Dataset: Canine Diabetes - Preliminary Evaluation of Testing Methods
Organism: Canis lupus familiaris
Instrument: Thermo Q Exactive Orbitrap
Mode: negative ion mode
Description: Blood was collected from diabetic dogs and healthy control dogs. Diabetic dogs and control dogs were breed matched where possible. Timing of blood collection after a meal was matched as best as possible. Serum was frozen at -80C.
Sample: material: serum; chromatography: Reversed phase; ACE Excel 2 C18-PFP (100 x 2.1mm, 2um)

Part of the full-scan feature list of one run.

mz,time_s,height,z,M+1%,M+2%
166.051,112,1.4e5,1,7,-
89.075,112,1.3e5,-,-,-
310.969,112,9.8e4,-,-,-
288.987,112,9.8e4,-,-,-
302.997,112,2.0e5,-,-,-
100.988,113,1.4e5,-,-,-
197.040,113,4.9e5,-,-,-
111.009,113,1.6e5,-,-,-
88.899,113,9.5e4,-,-,-
88.965,113,2.3e5,-,-,-
151.007,115,5.0e5,1,5,5
159.066,115,2.0e5,1,9,-
183.041,117,8.6e4,-,-,-
100.988,117,1.5e5,-,-,-
137.036,117,1.4e5,-,-,-
116.035,117,1.1e5,-,-,-
89.010,117,2.2e5,-,-,-
171.008,118,1.5e5,-,-,-
173.045,118,9.5e4,-,-,-
153.067,118,6.2e5,1,8,-
137.047,118,1.8e5,-,-,-
147.030,118,1.6e5,-,-,-
181.037,119,5.8e5,1,7,-
203.019,119,2.1e5,1,4,-
271.032,119,1.2e5,-,-,-
136.028,119,1.1e5,-,-,-
88.966,119,2.3e5,-,-,-
89.010,121,2.1e5,-,-,-
115.004,121,2.5e5,-,-,-
100.988,121,1.3e5,-,-,-
195.811,122,1.5e5,-,-,-
257.819,122,1.2e5,-,-,-
199.805,122,9.3e4,-,-,-
255.822,122,1.2e5,-,-,-
197.808,123,1.9e5,-,-,-
100.988,123,1.3e5,-,-,-
79.956,123,9.1e4,-,-,-
206.994,124,1.5e5,-,-,-
89.011,124,1.7e5,-,-,-
89.075,125,1.3e5,-,-,-
79.957,125,9.3e4,-,-,-
250.984,126,2.3e5,-,-,-
215.017,126,1.1e5,-,-,-
171.027,126,4.9e5,1,6,-
141.003,126,4.4e5,-,-,-
232.998,126,1.9e5,-,-,-
100.988,126,1.5e5,-,-,-
147.030,126,1.3e5,-,-,-
100.988,127,1.5e5,-,-,-
285.073,127,9.3e4,-,-,-
346.089,127,6.4e5,1,14,4
392.094,127,1.3e5,1,17,-
396.108,127,1.1e5,1,10,-
256.094,128,6.4e5,1,11,-
184.000,128,5.9e5,1,5,-
292.070,128,2.2e5,-,-,-
140.011,128,3.5e5,-,-,-
205.035,128,1.5e5,-,-,-
88.900,128,1.1e5,-,-,-
89.075,128,9.2e4,-,-,-
272.089,130,3.1e5,1,12,-
188.056,130,2.6e5,1,9,-
226.083,130,1.1e5,-,-,-
133.051,131,1.4e5,-,-,-
248.023,131,1.1e5,-,-,-
145.037,132,1.9e5,-,-,-
88.040,132,9.0e4,-,-,-
89.011,132,1.9e5,-,-,-
260.045,132,1.7e5,-,-,-
276.017,132,1.6e5,1,7,-
193.017,132,1.1e5,-,-,-
174.077,132,9.9e4,-,-,-
198.038,132,1.0e5,-,-,-
100.988,132,1.6e5,-,-,-
88.899,133,1.3e5,-,-,-
89.075,133,1.4e5,-,-,-
152.047,133,8.7e4,-,-,-
137.036,134,1.1e5,-,-,-
160.842,134,6.3e5,1,2,103
88.901,134,9.9e4,-,-,-
89.077,134,9.1e4,-,-,-
164.836,134,2.0e5,-,-,-
99.008,134,1.1e5,-,-,-
219.077,134,8.5e4,-,-,-
206.988,135,1.4e5,-,-,-
99.008,136,1.9e5,-,-,-
334.956,136,9.0e4,-,-,-
228.996,136,5.0e5,1,7,-
73.029,136,4.9e5,-,-,-
185.007,136,4.0e5,-,-,-
257.028,136,2.2e5,1,10,-
139.001,136,1.6e5,-,-,-
174.978,136,1.6e5,-,-,-
100.988,137,1.4e5,-,-,-
88.965,137,2.2e5,-,-,-
243.048,137,1.7e5,1,7,-
197.808,137,1.0e5,-,-,-
88.899,137,8.6e4,-,-,-
332.073,138,4.0e5,1,12,-
288.084,138,3.1e5,1,12,-
242.078,138,4.1e5,-,-,-
278.055,138,1.1e5,-,-,-
378.079,138,9.0e4,-,-,-
147.030,138,5.1e5,1,6,-
100.988,138,1.4e5,-,-,-
101.024,138,2.2e5,1,5,-
215.073,138,1.8e5,1,11,-
320.977,138,1.1e5,-,-,-
229.069,138,3.3e5,1,9,-
143.032,138,1.4e5,-,-,-
202.965,138,9.6e4,-,-,-
215.017,139,5.1e5,1,8,5
232.903,139,2.9e5,-,-,-
291.040,139,1.1e5,-,-,-
160.999,139,2.3e5,-,-,-
147.066,139,1.2e5,-,-,-
276.988,139,2.0e5,-,-,-
232.998,139,4.4e5,-,-,-
92.007,140,1.7e5,-,-,-
103.015,140,1.0e5,-,-,-
89.075,141,1.0e5,-,-,-
145.062,142,3.9e5,1,6,-
198.936,142,1.7e5,-,-,-
102.056,142,1.9e5,-,-,-
92.007,142,1.6e5,-,-,-
100.988,144,1.3e5,-,-,-
88.899,145,8.5e4,-,-,-
89.010,145,2.2e5,-,-,-
263.003,145,1.2e5,-,-,-
241.021,145,4.0e5,-,-,-
219.013,146,1.5e5,-,-,-
100.988,148,1.4e5,-,-,-
276.017,149,2.2e5,1,13,-
89.075,149,1.2e5,-,-,-
89.010,149,1.9e5,-,-,-
144.030,149,1.8e5,-,-,-
100.988,149,1.6e5,-,-,-
88.901,149,1.1e5,-,-,-
164.836,149,1.6e5,-,-,-
178.884,149,9.2e4,-,-,-
183.033,150,4.6e5,1,7,6
148.955,150,2.0e5,-,-,-
132.995,150,1.6e5,-,-,-
173.020,150,1.4e5,-,-,-
127.015,150,1.3e5,-,-,-
129.019,150,1.0e5,-,-,-
198.075,150,9.8e4,-,-,-
174.077,150,2.8e5,-,-,-
130.087,150,2.7e5,1,8,-
260.045,150,2.1e5,1,12,-
162.839,150,5.1e5,1,2,-
221.941,150,1.5e5,-,-,-
160.842,151,5.0e5,-,-,-
173.009,151,1.0e5,-,-,-
88.965,151,2.2e5,-,-,-
89.075,151,1.5e5,-,-,-
88.899,151,1.2e5,-,-,-
117.019,151,4.3e5,1,5,-
88.901,152,1.2e5,-,-,-
129.056,152,8.3e4,-,-,-
89.010,152,2.2e5,-,-,-
233.012,152,1.2e5,-,-,-
89.076,152,1.1e5,-,-,-
164.058,153,9.4e4,-,-,-
89.075,155,1.4e5,-,-,-
155.083,156,1.5e5,-,-,-
88.899,157,1.0e5,-,-,-
128.072,157,1.6e5,-,-,-
148.924,157,1.7e5,-,-,-
150.922,157,1.7e5,-,-,-
89.010,160,2.4e5,-,-,-
92.007,160,1.6e5,-,-,-
100.988,160,1.2e5,-,-,-
225.017,161,9.0e4,-,-,-
88.965,164,2.1e5,-,-,-
89.075,164,1.2e5,-,-,-
222.044,165,9.8e4,-,-,-
88.966,167,2.2e5,-,-,-
89.010,168,2.3e5,-,-,-
88.899,168,9.1e4,-,-,-
100.988,169,1.5e5,-,-,-
89.075,169,1.0e5,-,-,-
167.046,169,6.2e5,-,-,-
89.075,172,9.7e4,-,-,-
302.099,172,5.0e5,1,12,-
256.094,172,3.6e5,-,-,-
137.036,172,3.6e5,1,7,-
100.988,174,1.4e5,-,-,-
88.965,174,2.1e5,-,-,-
89.075,175,1.5e5,-,-,-
92.007,175,1.8e5,-,-,-
88.899,175,1.5e5,-,-,-
100.988,175,1.4e5,-,-,-
88.900,177,9.1e4,-,-,-
161.046,178,5.5e5,-,-,-
100.988,180,1.5e5,-,-,-
235.022,180,1.3e5,-,-,-
192.070,181,1.6e5,-,-,-
121.030,181,1.6e5,1,11,-
89.075,182,1.2e5,-,-,-
88.899,182,1.1e5,-,-,-
240.911,183,8.9e4,-,-,-
88.965,184,2.2e5,-,-,-
89.075,184,1.1e5,-,-,-
147.066,184,1.3e5,-,-,-
88.900,184,1.3e5,-,-,-
150.963,186,9.8e4,-,-,-
115.040,186,1.9e5,-,-,-
89.075,187,9.8e4,-,-,-
202.941,187,2.5e5,-,-,-
188.913,187,2.4e5,-,-,-
89.076,188,8.7e4,-,-,-
240.928,189,1.5e5,-,-,-
197.031,190,9.6e4,-,-,-
89.024,191,3.7e5,-,-,-
312.942,191,3.2e5,-,-,-
322.898,192,1.9e5,-,-,-
100.988,193,1.5e5,-,-,-
307.929,195,9.6e4,-,-,-
88.965,196,2.3e5,-,-,-
100.988,197,1.5e5,-,-,-
89.010,197,2.3e5,-,-,-
88.899,198,1.2e5,-,-,-
89.075,198,1.2e5,-,-,-
88.901,199,8.4e4,-,-,-
418.903,199,2.0e5,-,-,-
192.070,200,1.7e5,-,-,-
117.986,201,2.4e5,-,-,-
100.988,201,2.1e5,-,-,-
147.066,201,1.4e5,-,-,-
242.067,201,2.9e5,1,12,-
248.054,202,6.7e5,1,13,1
383.122,202,3.9e5,1,23,3
186.087,202,2.7e5,-,-,-
238.025,202,1.4e5,-,-,-
292.044,202,8.6e4,-,-,-
310.024,202,2.3e5,1,13,-
210.972,202,1.6e5,-,-,-
266.945,202,8.7e4,-,-,-
132.995,202,2.5e5,-,-,-
316.042,202,1.2e5,-,-,-
92.007,202,1.7e5,-,-,-
354.014,203,1.0e5,-,-,-
88.901,203,8.8e4,-,-,-
88.899,204,1.2e5,-,-,-
89.075,204,1.3e5,-,-,-
121.030,204,1.3e5,-,-,-
89.011,205,1.6e5,-,-,-
88.965,205,2.2e5,-,-,-
144.067,206,9.5e4,-,-,-
84.990,210,1.9e5,-,-,-
89.010,211,2.3e5,-,-,-
179.038,212,7.0e5,-,-,-
89.075,214,1.3e5,-,-,-
263.023,215,1.7e5,1,12,-
198.936,215,1.8e5,-,-,-
100.988,216,1.5e5,-,-,-
129.019,216,1.3e5,-,-,-
88.899,217,1.2e5,-,-,-
89.076,218,9.1e4,-,-,-
196.921,218,9.9e4,-,-,-
145.051,220,2.2e5,1,8,-
242.943,220,1.8e5,-,-,-
88.965,220,2.3e5,-,-,-
88.901,221,8.8e4,-,-,-
89.010,221,2.3e5,-,-,-
88.899,222,1.3e5,-,-,-
88.965,223,2.2e5,-,-,-
162.059,224,2.1e5,-,-,-
202.120,225,1.0e5,-,-,-
142.051,226,1.3e5,-,-,-
219.077,228,1.4e5,1,17,-
100.988,228,1.5e5,-,-,-
88.899,228,1.2e5,-,-,-
89.075,229,1.8e5,-,-,-
88.901,229,9.8e4,-,-,-
100.988,231,1.3e5,-,-,-
178.958,231,8.9e4,-,-,-
88.965,232,2.3e5,-,-,-
79.957,233,3.7e5,-,-,-
79.957,234,5.1e5,-,-,-
100.988,234,1.5e5,-,-,-
88.966,235,2.1e5,-,-,-
92.007,236,1.8e5,-,-,-
80.964,236,1.0e5,-,-,-
255.822,236,2.2e5,-,-,-
164.836,237,1.5e5,-,-,-
188.711,237,1.9e5,-,-,-
89.075,237,1.8e5,-,-,-
189.258,238,3.0e5,-,-,-
203.973,238,1.4e5,-,-,-
88.899,238,1.4e5,-,-,-
512.939,238,1.4e5,-,-,-
188.720,238,1.2e5,-,-,-
324.987,238,1.5e5,-,-,-
266.982,238,1.0e5,-,-,-
124.955,238,9.8e4,-,-,-
422.897,238,8.3e4,-,-,-
250.987,238,6.3e5,-,-,-
96.969,238,3.9e5,-,-,-
425.040,238,2.7e5,-,-,-
206.996,238,2.0e5,-,-,-
222.991,238,1.9e5,-,-,-
903.652,238,1.0e5,-,-,-
406.923,238,4.9e5,-,-,-
362.934,238,2.9e5,-,-,-
220.976,238,1.6e5,-,-,-
189.263,238,1.1e5,-,-,-
380.975,238,1.5e5,1,12,-
612.938,238,1.0e5,-,-,-
258.969,238,8.2e4,-,-,-
238.987,239,1.1e5,-,-,-
286.953,239,8.5e4,-,-,-
506.922,239,2.2e5,-,-,-
606.920,239,1.0e5,1,18,-
318.944,239,5.1e5,-,-,-
176.936,239,8.4e4,-,-,-
96.960,239,5.6e5,-,-,-
462.933,239,1.4e5,1,16,-
80.964,239,1.3e5,-,-,-
332.900,239,1.0e5,-,-,-
110.032,239,8.8e4,-,-,-
246.945,240,2.5e5,-,-,-
268.943,240,6.6e5,-,-,-
108.021,240,4.1e5,-,-,-
426.034,240,1.4e5,-,-,-
199.805,240,6.6e5,-,-,-
257.819,240,2.5e5,-,-,-
123.009,240,2.1e5,-,-,-
201.802,240,1.6e5,-,-,-
96.969,240,3.7e5,-,-,-
334.921,240,1.5e5,-,-,-
401.965,241,4.2e5,-,-,-
402.958,241,2.6e5,1,21,-
412.941,241,1.5e5,-,-,-
468.949,241,8.4e4,-,-,-
191.985,241,4.1e5,-,-,-
370.992,241,1.5e5,-,-,-
324.962,241,1.3e5,-,-,-
352.982,241,1.1e5,-,-,-
210.968,241,2.8e5,-,-,-
222.935,241,2.2e5,-,-,-
328.958,241,9.8e4,-,-,-
322.946,242,8.7e4,-,-,-
82.971,242,9.8e4,-,-,-
202.965,242,4.5e5,-,-,-
302.959,242,9.3e4,-,-,-
189.258,243,1.8e5,-,-,-
93.008,243,9.4e4,-,-,-
89.076,243,1.0e5,-,-,-
80.964,243,1.4e5,-,-,-
96.969,243,3.6e5,-,-,-
248.942,243,9.7e4,-,-,-
153.023,244,1.3e5,-,-,-
257.978,244,1.4e5,-,-,-
96.969,244,3.9e5,-,-,-
100.988,244,1.4e5,-,-,-
92.007,245,1.9e5,-,-,-
189.054,245,2.6e5,-,-,-
189.258,245,1.3e5,-,-,-
162.839,246,4.3e5,-,-,-
79.957,247,6.1e5,-,-,-
96.969,247,4.0e5,-,-,-
88.901,247,8.7e4,-,-,-
100.988,248,1.5e5,-,-,-
160.842,248,4.6e5,-,-,-
100.988,249,1.2e5,-,-,-
89.075,249,1.4e5,-,-,-
189.257,249,9.2e4,-,-,-
178.984,250,3.6e5,-,-,-
89.010,250,2.3e5,-,-,-
100.988,250,1.5e5,-,-,-
260.023,251,2.1e5,1,14,-
278.980,252,1.0e5,-,-,-
89.010,252,2.3e5,-,-,-
189.974,252,8.4e4,-,-,-
188.093,252,1.5e5,-,-,-
100.988,253,1.5e5,-,-,-
298.917,253,2.8e5,-,-,-
100.988,254,1.4e5,-,-,-
88.901,254,8.6e4,-,-,-
100.988,256,1.4e5,-,-,-
89.075,256,1.4e5,-,-,-
307.929,256,9.5e4,-,-,-
88.899,257,1.4e5,-,-,-
100.988,257,1.5e5,-,-,-
88.965,258,2.6e5,-,-,-
128.035,259,1.3e5,-,-,-
88.899,259,1.5e5,-,-,-
89.077,260,1.1e5,-,-,-
88.966,262,2.1e5,-,-,-
89.075,262,1.4e5,-,-,-
88.901,264,1.0e5,-,-,-
89.077,264,9.2e4,-,-,-
216.088,265,1.2e5,-,-,-
89.010,266,2.4e5,-,-,-
88.965,267,2.4e5,-,-,-
128.981,270,1.1e5,-,-,-
100.988,270,1.5e5,-,-,-
89.010,271,2.3e5,-,-,-
